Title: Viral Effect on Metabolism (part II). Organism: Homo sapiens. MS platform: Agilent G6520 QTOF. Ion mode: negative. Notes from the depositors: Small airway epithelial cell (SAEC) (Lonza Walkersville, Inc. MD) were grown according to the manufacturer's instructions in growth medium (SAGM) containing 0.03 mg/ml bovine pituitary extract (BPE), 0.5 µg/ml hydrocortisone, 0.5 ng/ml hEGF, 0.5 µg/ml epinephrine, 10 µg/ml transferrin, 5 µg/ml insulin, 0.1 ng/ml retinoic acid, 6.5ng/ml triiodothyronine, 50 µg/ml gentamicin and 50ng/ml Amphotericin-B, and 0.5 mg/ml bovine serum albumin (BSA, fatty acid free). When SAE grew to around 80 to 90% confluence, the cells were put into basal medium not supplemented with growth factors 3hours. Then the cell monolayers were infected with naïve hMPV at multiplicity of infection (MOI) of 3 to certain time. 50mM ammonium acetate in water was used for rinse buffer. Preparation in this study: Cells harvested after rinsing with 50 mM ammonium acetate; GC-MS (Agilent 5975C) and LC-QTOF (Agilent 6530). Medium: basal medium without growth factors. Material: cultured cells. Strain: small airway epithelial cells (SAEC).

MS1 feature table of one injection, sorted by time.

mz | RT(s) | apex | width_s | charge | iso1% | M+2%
275.106 | 904 | 2.4e3 | 39 | - | - | -
460.298 | 904 | 1.8e3 | 9 | - | - | -
211.065 | 904 | 1.4e3 | 64 | - | - | -
529.283 | 904 | 1.4e3 | 29 | - | - | -
610.351 | 904 | 1.2e3 | 21 | - | - | -
405.217 | 904 | 1.2e3 | 13 | - | - | -
503.280 | 905 | 1.5e3 | 30 | - | - | -
556.320 | 905 | 1.1e3 | 31 | - | - | -
438.965 | 906 | 1.8e3 | 20 | - | - | -
462.287 | 906 | 1.6e3 | 12 | - | - | -
375.179 | 906 | 1.2e3 | 9 | - | - | -
505.286 | 906 | 1.1e3 | 10 | - | - | -
530.303 | 907 | 1.3e3 | 26 | - | - | -
292.892 | 907 | 1.2e3 | 59 | - | - | -
271.079 | 908 | 2.1e3 | 40 | - | - | -
497.281 | 908 | 1.4e3 | 10 | - | - | -
511.292 | 908 | 1.4e3 | 29 | - | - | -
485.263 | 908 | 1.4e3 | 15 | - | - | -
369.105 | 908 | 1.4e3 | 24 | - | - | -
287.226 | 909 | 1.5e3 | 12 | - | - | -
359.199 | 909 | 1.5e3 | 41 | - | - | -
603.346 | 909 | 1.3e3 | 42 | - | - | -
502.347 | 910 | 1.3e3 | 29 | - | - | -
502.250 | 910 | 1.2e3 | 22 | - | - | -
278.154 | 910 | 1.2e3 | 26 | - | - | -
464.290 | 910 | 1.2e3 | 23 | - | - | -
495.274 | 910 | 1.1e3 | 36 | - | - | -
280.983 | 911 | 1.9e3 | 30 | - | - | -
404.232 | 912 | 2.0e3 | 135 | - | - | -
336.898 | 912 | 1.1e3 | 79 | - | - | -
312.987 | 913 | 1.6e3 | 71 | - | - | -
327.017 | 913 | 1.4e3 | 112 | - | - | -
516.302 | 913 | 1.3e3 | 8 | - | - | -
134.974 | 913 | 1.2e3 | 64 | - | - | -
497.277 | 914 | 1.7e3 | 21 | - | - | -
409.279 | 914 | 1.7e3 | 128 | - | - | -
637.356 | 914 | 1.3e3 | 21 | - | - | -
221.029 | 914 | 1.2e3 | 22 | - | - | -
477.323 | 915 | 2.0e3 | 35 | - | - | -
423.324 | 915 | 1.5e3 | 31 | - | - | -
